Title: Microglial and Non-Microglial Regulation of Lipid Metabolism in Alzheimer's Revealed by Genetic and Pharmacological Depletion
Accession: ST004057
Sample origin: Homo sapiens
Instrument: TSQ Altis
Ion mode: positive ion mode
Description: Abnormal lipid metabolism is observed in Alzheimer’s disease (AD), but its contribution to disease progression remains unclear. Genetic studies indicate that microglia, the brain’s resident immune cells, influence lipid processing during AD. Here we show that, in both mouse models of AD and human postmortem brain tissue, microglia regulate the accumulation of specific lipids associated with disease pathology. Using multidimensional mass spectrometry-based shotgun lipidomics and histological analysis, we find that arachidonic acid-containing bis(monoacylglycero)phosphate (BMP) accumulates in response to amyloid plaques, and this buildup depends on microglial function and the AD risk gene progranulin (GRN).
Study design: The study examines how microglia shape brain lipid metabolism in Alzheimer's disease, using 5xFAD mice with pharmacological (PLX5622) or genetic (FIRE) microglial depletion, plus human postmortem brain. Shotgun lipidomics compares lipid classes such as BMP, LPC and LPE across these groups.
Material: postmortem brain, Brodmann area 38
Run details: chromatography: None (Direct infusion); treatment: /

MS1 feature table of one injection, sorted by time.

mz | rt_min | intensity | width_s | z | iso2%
988.1 | 5.02 | 2.1e5 | 257 | - | -
751.9 | 5.04 | 3.9e5 | 253 | - | -
910.1 | 5.04 | 2.2e5 | 7 | - | -
943.3 | 5.05 | 2.2e5 | 245 | - | -
833.9 | 5.06 | 3.2e5 | 250 | - | -
732.4 | 5.06 | 3.0e5 | 252 | - | -
861.2 | 5.06 | 2.3e5 | 16 | - | -
974.2 | 5.06 | 2.2e5 | 251 | - | -
660.8 | 5.06 | 2.2e5 | 21 | - | -
826.2 | 5.08 | 2.6e5 | 9 | - | -
864.3 | 5.08 | 2.3e5 | 253 | - | -
811.7 | 5.09 | 8.4e5 | 5 | - | -
679.0 | 5.09 | 4.2e5 | 7 | - | -
709.9 | 5.09 | 3.0e5 | 14 | - | -
911.1 | 5.09 | 2.4e5 | 2 | - | -
871.1 | 5.09 | 2.2e5 | 249 | - | -
929.0 | 5.10 | 2.9e5 | 285 | - | -
879.3 | 5.10 | 2.4e5 | 266 | - | -
986.5 | 5.10 | 2.2e5 | 11 | - | -
971.7 | 5.12 | 2.6e5 | 20 | - | -
701.3 | 5.12 | 2.3e5 | 6 | - | -
747.4 | 5.13 | 7.2e5 | 7 | - | -
966.5 | 5.13 | 4.1e5 | 7 | 1 | -
639.2 | 5.13 | 2.7e5 | 61 | - | -
895.9 | 5.13 | 2.6e5 | 264 | 1 | -
908.3 | 5.13 | 2.3e5 | 271 | 1 | -
828.2 | 5.13 | 2.3e5 | 10 | - | -
627.2 | 5.13 | 2.2e5 | 262 | - | -
882.7 | 5.14 | 3.0e5 | 267 | - | -
719.1 | 5.14 | 2.9e5 | 263 | - | -
673.6 | 5.14 | 2.6e5 | 9 | - | -
653.3 | 5.16 | 3.3e5 | 7 | - | -
831.1 | 5.16 | 3.3e5 | 10 | - | -
912.1 | 5.16 | 3.2e5 | 6 | - | -
896.2 | 5.16 | 2.5e5 | 15 | - | -
890.1 | 5.16 | 2.4e5 | 16 | - | -
960.2 | 5.16 | 2.2e5 | 264 | - | -
704.1 | 5.16 | 2.2e5 | 5 | - | -
842.1 | 5.16 | 2.1e5 | 14 | - | -
928.2 | 5.16 | 2.1e5 | 259 | - | -
913.8 | 5.17 | 6.5e5 | 8 | - | -
848.2 | 5.17 | 4.5e5 | 4 | - | -
730.8 | 5.17 | 3.7e5 | 23 | - | -
868.0 | 5.17 | 2.7e5 | 16 | - | -
902.9 | 5.17 | 2.7e5 | 264 | - | -
697.8 | 5.17 | 2.6e5 | 9 | - | -
664.9 | 5.17 | 2.4e5 | 8 | - | -
690.3 | 5.17 | 2.4e5 | 29 | - | -
994.4 | 5.17 | 2.3e5 | 10 | 1 | -
936.3 | 5.17 | 2.3e5 | 11 | - | -
751.6 | 5.18 | 4.0e5 | 34 | - | -
715.8 | 5.18 | 3.4e5 | 8 | 1 | -
944.9 | 5.18 | 3.0e5 | 10 | - | -
625.3 | 5.18 | 2.5e5 | 18 | - | -
718.1 | 5.18 | 2.4e5 | 25 | - | -
674.7 | 5.20 | 4.0e5 | 9 | - | -
858.0 | 5.20 | 2.2e5 | 256 | - | -
663.1 | 5.20 | 2.2e5 | 37 | - | -
643.1 | 5.20 | 2.2e5 | 10 | - | -
647.9 | 5.20 | 2.1e5 | 267 | - | -
727.0 | 5.21 | 3.3e5 | 7 | - | -
897.7 | 5.21 | 2.8e5 | 62 | - | -
931.8 | 5.22 | 5.1e5 | 6 | 1 | -
874.9 | 5.22 | 2.6e5 | 12 | - | -
957.3 | 5.24 | 2.2e5 | 14 | 1 | -
704.6 | 5.25 | 4.1e5 | 19 | - | -
732.7 | 5.25 | 3.8e5 | 6 | - | -
702.2 | 5.25 | 2.8e5 | 14 | - | -
703.1 | 5.25 | 2.7e5 | 16 | - | -
880.1 | 5.25 | 2.7e5 | 13 | - | -
700.2 | 5.25 | 2.6e5 | 12 | - | -
701.0 | 5.25 | 2.6e5 | 9 | - | -
884.0 | 5.25 | 2.4e5 | 22 | - | -
619.0 | 5.25 | 2.1e5 | 270 | - | -
844.4 | 5.26 | 4.3e5 | 3 | - | -
773.8 | 5.26 | 3.1e5 | 11 | - | -
699.0 | 5.26 | 2.7e5 | 13 | - | -
888.7 | 5.26 | 2.4e5 | 274 | - | -
724.1 | 5.28 | 6.0e5 | 7 | - | -
751.4 | 5.28 | 2.9e5 | 8 | - | -
885.4 | 5.28 | 2.3e5 | 11 | - | -
715.2 | 5.28 | 2.2e5 | 270 | - | -
833.7 | 5.29 | 1.0e6 | 6 | - | -
676.4 | 5.29 | 2.3e5 | 9 | - | -
881.2 | 5.29 | 2.2e5 | 18 | - | -
627.2 | 5.29 | 2.1e5 | 30 | - | -
905.2 | 5.30 | 4.1e5 | 7 | - | -
904.6 | 5.30 | 3.5e5 | 13 | - | -
748.6 | 5.30 | 3.2e5 | 14 | - | -
745.7 | 5.30 | 2.8e5 | 40 | - | -
871.1 | 5.30 | 2.5e5 | 10 | - | -
898.2 | 5.30 | 2.2e5 | 5 | - | -
663.7 | 5.30 | 2.1e5 | 33 | - | -
928.5 | 5.32 | 2.4e5 | 16 | - | -
708.2 | 5.33 | 3.3e5 | 13 | - | -
828.7 | 5.33 | 3.3e5 | 28 | - | -
645.8 | 5.33 | 2.6e5 | 16 | - | -
932.3 | 5.33 | 2.3e5 | 14 | - | -
641.6 | 5.33 | 2.2e5 | 275 | - | -
847.6 | 5.34 | 3.2e5 | 25 | - | -
749.2 | 5.34 | 3.2e5 | 4 | - | -
630.8 | 5.34 | 2.6e5 | 7 | - | -
993.6 | 5.34 | 2.3e5 | 8 | - | -
867.3 | 5.34 | 2.1e5 | 26 | 1 | -
616.8 | 5.36 | 4.8e5 | 2 | - | -
821.0 | 5.36 | 3.1e5 | 6 | - | -
826.4 | 5.36 | 2.6e5 | 31 | - | -
871.7 | 5.36 | 2.5e5 | 296 | - | -
922.3 | 5.36 | 2.5e5 | 6 | 1 | -
873.4 | 5.36 | 2.3e5 | 18 | - | -
954.5 | 5.36 | 2.2e5 | 26 | - | -
856.8 | 5.37 | 2.6e5 | 313 | - | -
940.1 | 5.37 | 2.2e5 | 18 | - | -
808.9 | 5.38 | 3.8e5 | 9 | - | -
824.6 | 5.38 | 2.9e5 | 19 | - | -
901.8 | 5.38 | 2.7e5 | 30 | - | -
633.8 | 5.38 | 2.6e5 | 14 | - | -
862.6 | 5.40 | 3.1e5 | 43 | - | -
913.0 | 5.40 | 2.6e5 | 15 | - | -
888.2 | 5.40 | 2.5e5 | 9 | - | -
956.0 | 5.40 | 2.4e5 | 20 | - | -
944.2 | 5.40 | 2.4e5 | 34 | - | -
655.7 | 5.40 | 2.2e5 | 23 | - | -
677.3 | 5.40 | 2.2e5 | 18 | - | -
683.5 | 5.41 | 5.7e5 | 21 | - | -
710.2 | 5.41 | 3.7e5 | 10 | - | -
750.2 | 5.41 | 3.5e5 | 16 | - | -
671.8 | 5.41 | 2.4e5 | 8 | - | -
904.1 | 5.41 | 2.3e5 | 10 | - | -
962.3 | 5.41 | 2.3e5 | 10 | - | -
875.9 | 5.41 | 2.3e5 | 30 | - | -
894.6 | 5.41 | 2.2e5 | 21 | - | -
889.6 | 5.41 | 2.2e5 | 17 | - | -
953.9 | 5.41 | 2.2e5 | 29 | - | -
940.5 | 5.41 | 2.2e5 | 18 | - | -
885.7 | 5.42 | 4.4e5 | 4 | - | -
884.5 | 5.42 | 3.5e5 | 14 | - | -
883.8 | 5.42 | 3.3e5 | 21 | - | -
704.1 | 5.42 | 3.0e5 | 10 | - | -
624.3 | 5.42 | 2.5e5 | 24 | - | -
995.0 | 5.42 | 2.4e5 | 19 | - | -
880.2 | 5.42 | 2.4e5 | 14 | - | -
927.2 | 5.42 | 2.3e5 | 18 | - | -
886.6 | 5.44 | 4.1e5 | 3 | - | -
709.3 | 5.44 | 2.7e5 | 16 | - | -
877.0 | 5.44 | 2.6e5 | 21 | - | -
745.0 | 5.44 | 2.6e5 | 5 | - | -
714.8 | 5.44 | 2.5e5 | 15 | - | -
687.4 | 5.44 | 2.5e5 | 18 | - | -
637.6 | 5.44 | 2.4e5 | 12 | - | -
968.0 | 5.44 | 2.2e5 | 17 | - | -
917.9 | 5.44 | 2.1e5 | 14 | - | -
723.3 | 5.45 | 4.7e5 | 6 | - | -
748.9 | 5.45 | 3.4e5 | 6 | - | -
622.8 | 5.45 | 2.5e5 | 6 | - | -
905.7 | 5.45 | 2.5e5 | 276 | - | -
821.5 | 5.45 | 2.2e5 | 11 | - | -
808.7 | 5.46 | 1.1e6 | 10 | - | -
747.8 | 5.46 | 3.5e5 | 22 | - | -
822.3 | 5.46 | 2.7e5 | 6 | - | -
667.4 | 5.46 | 2.7e5 | 18 | - | -
643.2 | 5.46 | 2.4e5 | 14 | - | -
644.5 | 5.46 | 2.3e5 | 36 | - | -
997.6 | 5.46 | 2.3e5 | 18 | 1 | -
902.7 | 5.46 | 2.3e5 | 25 | - | -
719.8 | 5.46 | 2.2e5 | 15 | - | -
957.4 | 5.46 | 2.1e5 | 6 | - | -
884.8 | 5.48 | 4.0e5 | 3 | 1 | -
636.6 | 5.48 | 3.7e5 | 15 | - | -
604.0 | 5.48 | 2.4e5 | 13 | - | -
621.6 | 5.48 | 2.4e5 | 14 | - | -
659.6 | 5.48 | 2.3e5 | 8 | - | -
938.0 | 5.48 | 2.2e5 | 291 | - | -
773.8 | 5.49 | 4.1e5 | 6 | - | -
926.6 | 5.49 | 4.0e5 | 10 | - | -
925.7 | 5.49 | 3.5e5 | 10 | - | -
850.8 | 5.49 | 2.9e5 | 10 | - | -
847.8 | 5.49 | 2.8e5 | 7 | - | -
851.8 | 5.49 | 2.7e5 | 24 | - | -
634.4 | 5.49 | 2.4e5 | 32 | - | -
731.0 | 5.50 | 5.2e5 | 6 | - | -
930.0 | 5.50 | 4.3e5 | 17 | 1 | -
837.7 | 5.50 | 4.2e5 | 6 | - | -
619.7 | 5.50 | 3.7e5 | 3 | - | -
629.7 | 5.50 | 2.8e5 | 26 | - | -
676.3 | 5.50 | 2.6e5 | 11 | - | -
620.8 | 5.50 | 2.5e5 | 33 | - | -
857.7 | 5.50 | 2.4e5 | 24 | - | -
636.1 | 5.50 | 2.3e5 | 8 | - | -
837.2 | 5.50 | 2.2e5 | 14 | - | -
626.3 | 5.50 | 2.2e5 | 24 | - | -
750.7 | 5.52 | 3.6e5 | 24 | - | -
730.2 | 5.52 | 3.2e5 | 8 | - | -
704.5 | 5.52 | 3.1e5 | 18 | - | -
961.9 | 5.52 | 2.8e5 | 30 | - | -
666.0 | 5.52 | 2.8e5 | 15 | - | -
616.2 | 5.52 | 2.4e5 | 18 | - | -
688.1 | 5.52 | 2.2e5 | 5 | - | -
650.6 | 5.52 | 2.2e5 | 35 | - | -
639.6 | 5.52 | 2.2e5 | 18 | - | -
996.2 | 5.53 | 3.4e5 | 10 | 1 | -
900.5 | 5.53 | 2.8e5 | 11 | - | -
923.7 | 5.53 | 2.4e5 | 19 | 1 | -
910.1 | 5.53 | 2.4e5 | 15 | - | -
753.4 | 5.54 | 5.1e5 | 10 | - | -
655.0 | 5.54 | 2.8e5 | 25 | - | -
689.2 | 5.54 | 2.7e5 | 278 | - | -
720.3 | 5.54 | 2.6e5 | 13 | - | -
934.5 | 5.54 | 2.6e5 | 7 | - | -
635.1 | 5.54 | 2.4e5 | 10 | - | -
894.1 | 5.54 | 2.2e5 | 9 | 1 | -
647.6 | 5.56 | 3.2e5 | 8 | - | -
866.8 | 5.56 | 2.7e5 | 18 | - | -
867.7 | 5.56 | 2.7e5 | 59 | - | -
705.1 | 5.56 | 2.4e5 | 14 | - | -
933.2 | 5.56 | 2.3e5 | 16 | - | -
909.6 | 5.56 | 2.3e5 | 36 | - | -
671.4 | 5.57 | 4.4e5 | 12 | - | -
746.3 | 5.57 | 3.3e5 | 14 | - | -
847.1 | 5.57 | 2.6e5 | 10 | - | -
611.1 | 5.58 | 3.5e5 | 9 | - | -
730.5 | 5.58 | 3.3e5 | 14 | - | -
611.6 | 5.58 | 3.2e5 | 6 | - | -
613.8 | 5.58 | 2.9e5 | 9 | - | -
913.5 | 5.58 | 2.8e5 | 7 | - | -
905.7 | 5.58 | 2.5e5 | 59 | - | -
893.1 | 5.58 | 2.4e5 | 25 | - | -
824.1 | 5.58 | 2.3e5 | 14 | - | -
728.9 | 5.58 | 2.3e5 | 17 | - | -
876.9 | 5.58 | 2.2e5 | 5 | - | -
631.5 | 5.60 | 4.1e5 | 53 | - | -
903.9 | 5.60 | 2.5e5 | 10 | - | -
691.8 | 5.60 | 2.4e5 | 7 | - | -
936.6 | 5.60 | 2.3e5 | 18 | - | -
965.7 | 5.60 | 2.2e5 | 59 | - | -
878.2 | 5.60 | 2.2e5 | 8 | - | -
982.7 | 5.60 | 2.2e5 | 297 | - | -
617.4 | 5.61 | 2.9e5 | 9 | - | -
711.0 | 5.61 | 2.5e5 | 6 | - | -
880.7 | 5.61 | 2.2e5 | 14 | - | -
868.3 | 5.61 | 2.1e5 | 7 | 1 | -
626.9 | 5.61 | 2.1e5 | 13 | - | -
780.6 | 5.62 | 1.7e6 | 14 | - | -
701.6 | 5.62 | 4.0e5 | 28 | 1 | -
852.7 | 5.62 | 3.5e5 | 45 | - | -
675.0 | 5.62 | 3.0e5 | 18 | - | -
831.0 | 5.62 | 3.0e5 | 8 | - | -
864.0 | 5.62 | 2.8e5 | 17 | - | -
732.8 | 5.62 | 2.6e5 | 11 | - | -
899.2 | 5.62 | 2.5e5 | 60 | - | -
686.9 | 5.62 | 2.3e5 | 19 | - | -
653.6 | 5.64 | 7.5e5 | 9 | - | -
865.4 | 5.64 | 4.1e5 | 8 | - | -
833.9 | 5.64 | 3.4e5 | 10 | - | -
864.5 | 5.64 | 2.5e5 | 13 | - | -
666.7 | 5.64 | 2.4e5 | 38 | - | -
968.4 | 5.64 | 2.3e5 | 4 | 1 | -
623.4 | 5.64 | 2.2e5 | 30 | - | -
638.8 | 5.65 | 3.8e5 | 18 | - | -
707.8 | 5.65 | 3.4e5 | 8 | - | -
625.6 | 5.65 | 2.9e5 | 20 | - | -
856.0 | 5.65 | 2.9e5 | 17 | - | -
687.2 | 5.65 | 2.6e5 | 31 | - | -
638.2 | 5.65 | 2.6e5 | 6 | - | -
684.5 | 5.65 | 2.5e5 | 23 | - | -
852.3 | 5.65 | 2.4e5 | 9 | - | -
881.5 | 5.65 | 2.4e5 | 10 | - | -
938.7 | 5.65 | 2.4e5 | 28 | - | -
676.6 | 5.65 | 2.3e5 | 30 | - | -
629.0 | 5.65 | 2.3e5 | 9 | - | -
895.4 | 5.65 | 2.2e5 | 10 | - | -
907.8 | 5.66 | 4.1e5 | 5 | - | -
724.9 | 5.66 | 3.7e5 | 8 | - | -
673.3 | 5.66 | 3.5e5 | 21 | - | -
726.9 | 5.66 | 2.8e5 | 21 | - | -
872.8 | 5.66 | 2.6e5 | 19 | - | -
888.0 | 5.66 | 2.5e5 | 10 | - | -
630.2 | 5.66 | 2.4e5 | 28 | - | -
665.0 | 5.66 | 2.4e5 | 27 | - | -
898.5 | 5.66 | 2.3e5 | 29 | - | -
875.5 | 5.66 | 2.3e5 | 8 | - | -
970.3 | 5.68 | 2.5e5 | 16 | - | -
897.2 | 5.68 | 2.4e5 | 31 | - | -
877.4 | 5.68 | 2.2e5 | 14 | - | -
871.4 | 5.68 | 2.1e5 | 5 | - | -
848.3 | 5.69 | 4.3e5 | 8 | - | -
727.5 | 5.69 | 3.0e5 | 29 | - | -
685.3 | 5.69 | 2.8e5 | 6 | - | -
861.7 | 5.69 | 2.6e5 | 38 | - | -
943.0 | 5.69 | 2.3e5 | 14 | - | -
696.5 | 5.70 | 1.5e6 | 6 | - | -
691.4 | 5.70 | 5.1e5 | 6 | - | -
689.3 | 5.70 | 4.6e5 | 6 | 1 | -
690.6 | 5.70 | 4.4e5 | 4 | - | -
708.5 | 5.70 | 4.0e5 | 25 | - | -
722.7 | 5.70 | 3.7e5 | 12 | - | -
805.9 | 5.70 | 3.5e5 | 5 | - | -
846.0 | 5.70 | 2.7e5 | 6 | - | -
998.1 | 5.70 | 2.7e5 | 16 | 1 | -
640.1 | 5.70 | 2.3e5 | 299 | - | -
918.5 | 5.72 | 3.8e5 | 8 | - | -
674.6 | 5.72 | 3.8e5 | 14 | - | -
917.6 | 5.72 | 3.3e5 | 6 | - | -
932.3 | 5.72 | 2.7e5 | 16 | - | -
916.7 | 5.72 | 2.6e5 | 34 | - | -
656.4 | 5.72 | 2.5e5 | 23 | - | -
980.5 | 5.73 | 3.6e5 | 22 | - | -
803.9 | 5.73 | 2.9e5 | 6 | - | -
609.6 | 5.73 | 2.2e5 | 6 | - | -
855.0 | 5.74 | 2.4e5 | 9 | - | -
945.0 | 5.74 | 2.4e5 | 7 | - | -
941.0 | 5.74 | 2.3e5 | 17 | - | -
903.6 | 5.74 | 2.3e5 | 6 | - | -
773.0 | 5.74 | 2.3e5 | 8 | - | -
698.4 | 5.76 | 6.8e5 | 3 | - | -
659.4 | 5.76 | 2.9e5 | 14 | - | -
914.4 | 5.76 | 2.7e5 | 6 | - | -
607.2 | 5.76 | 2.7e5 | 19 | - | -
948.8 | 5.76 | 2.5e5 | 41 | - | -
633.9 | 5.76 | 2.4e5 | 44 | - | -
966.7 | 5.77 | 3.9e5 | 5 | - | -
831.0 | 5.77 | 2.8e5 | 4 | - | -
702.8 | 5.77 | 2.4e5 | 27 | - | -
950.7 | 5.77 | 2.2e5 | 14 | - | -
832.7 | 5.78 | 1.1e6 | 9 | 1 | -
975.8 | 5.78 | 2.4e5 | 14 | - | -
876.2 | 5.78 | 2.2e5 | 6 | - | -
834.8 | 5.80 | 9.0e5 | 5 | - | -
615.9 | 5.80 | 4.1e5 | 13 | - | -
671.2 | 5.80 | 3.9e5 | 6 | - | -
748.1 | 5.80 | 3.6e5 | 7 | - | -
709.1 | 5.80 | 3.4e5 | 10 | - | -
830.2 | 5.80 | 2.8e5 | 7 | - | -
826.9 | 5.80 | 2.7e5 | 3 | - | -
645.0 | 5.80 | 2.6e5 | 10 | - | -
632.9 | 5.80 | 2.5e5 | 12 | - | -
903.9 | 5.80 | 2.3e5 | 13 | - | -
887.5 | 5.80 | 2.3e5 | 40 | - | -
732.3 | 5.81 | 2.9e5 | 6 | - | -
703.7 | 5.81 | 2.7e5 | 32 | - | -
618.2 | 5.81 | 2.7e5 | 26 | - | -
949.5 | 5.81 | 2.4e5 | 25 | - | -
664.6 | 5.81 | 2.3e5 | 30 | - | -
626.2 | 5.81 | 2.3e5 | 26 | - | -
748.4 | 5.82 | 5.5e5 | 10 | - | -
971.7 | 5.82 | 4.4e5 | 10 | 1 | -
730.3 | 5.82 | 4.2e5 | 6 | - | -
844.7 | 5.82 | 3.6e5 | 61 | - | -
718.6 | 5.82 | 3.0e5 | 29 | - | -
651.8 | 5.82 | 2.9e5 | 17 | - | -
676.7 | 5.82 | 2.8e5 | 18 | - | -
916.2 | 5.82 | 2.5e5 | 14 | 1 | -
627.3 | 5.82 | 2.4e5 | 19 | - | -
891.9 | 5.82 | 2.3e5 | 10 | - | -
936.0 | 5.82 | 2.1e5 | 20 | - | -
907.3 | 5.82 | 2.1e5 | 20 | - | -
984.8 | 5.84 | 3.5e5 | 7 | - | -
984.1 | 5.84 | 2.9e5 | 38 | - | -
665.4 | 5.84 | 2.5e5 | 6 | - | -
714.0 | 5.84 | 2.5e5 | 8 | - | -
876.4 | 5.84 | 2.4e5 | 32 | - | -
950.2 | 5.84 | 2.4e5 | 13 | - | -
963.7 | 5.84 | 2.4e5 | 75 | 1 | -
971.2 | 5.84 | 2.4e5 | 26 | - | -
691.8 | 5.84 | 2.2e5 | 22 | - | -
934.9 | 5.84 | 2.2e5 | 11 | - | -
880.2 | 5.84 | 2.2e5 | 12 | - | -
762.4 | 5.85 | 5.3e5 | 9 | - | -
777.4 | 5.85 | 5.1e5 | 10 | - | -
823.6 | 5.85 | 3.1e5 | 55 | - | -
901.4 | 5.85 | 2.8e5 | 14 | - | -
736.9 | 5.85 | 2.8e5 | 7 | - | -
858.7 | 5.85 | 2.8e5 | 320 | - | -
883.2 | 5.85 | 2.6e5 | 26 | - | -
889.8 | 5.85 | 2.5e5 | 26 | - | -
642.4 | 5.85 | 2.4e5 | 9 | - | -
868.7 | 5.85 | 2.3e5 | 28 | - | -
941.1 | 5.85 | 2.2e5 | 15 | - | -
746.3 | 5.86 | 3.5e5 | 6 | - | -
839.1 | 5.86 | 2.7e5 | 11 | - | -
630.2 | 5.86 | 2.7e5 | 9 | - | -
897.4 | 5.86 | 2.6e5 | 8 | - | -
896.7 | 5.86 | 2.6e5 | 18 | - | -
978.1 | 5.86 | 2.3e5 | 24 | - | -
628.7 | 5.86 | 2.1e5 | 13 | - | -
748.9 | 5.88 | 3.7e5 | 26 | 1 | -
715.0 | 5.88 | 3.1e5 | 18 | - | -
665.1 | 5.88 | 2.9e5 | 5 | - | -
686.5 | 5.88 | 2.6e5 | 14 | - | -
653.9 | 5.88 | 2.6e5 | 6 | - | -
880.9 | 5.88 | 2.5e5 | 26 | - | -
870.0 | 5.88 | 2.5e5 | 25 | - | -
994.6 | 5.88 | 2.5e5 | 7 | - | -
986.8 | 5.88 | 2.4e5 | 22 | - | -
957.7 | 5.88 | 2.2e5 | 38 | - | -
954.5 | 5.88 | 2.2e5 | 22 | - | -
967.0 | 5.88 | 2.2e5 | 14 | - | -
727.6 | 5.89 | 5.9e5 | 8 | 1 | -
726.6 | 5.89 | 5.5e5 | 37 | - | -
948.1 | 5.89 | 3.7e5 | 13 | 1 | -
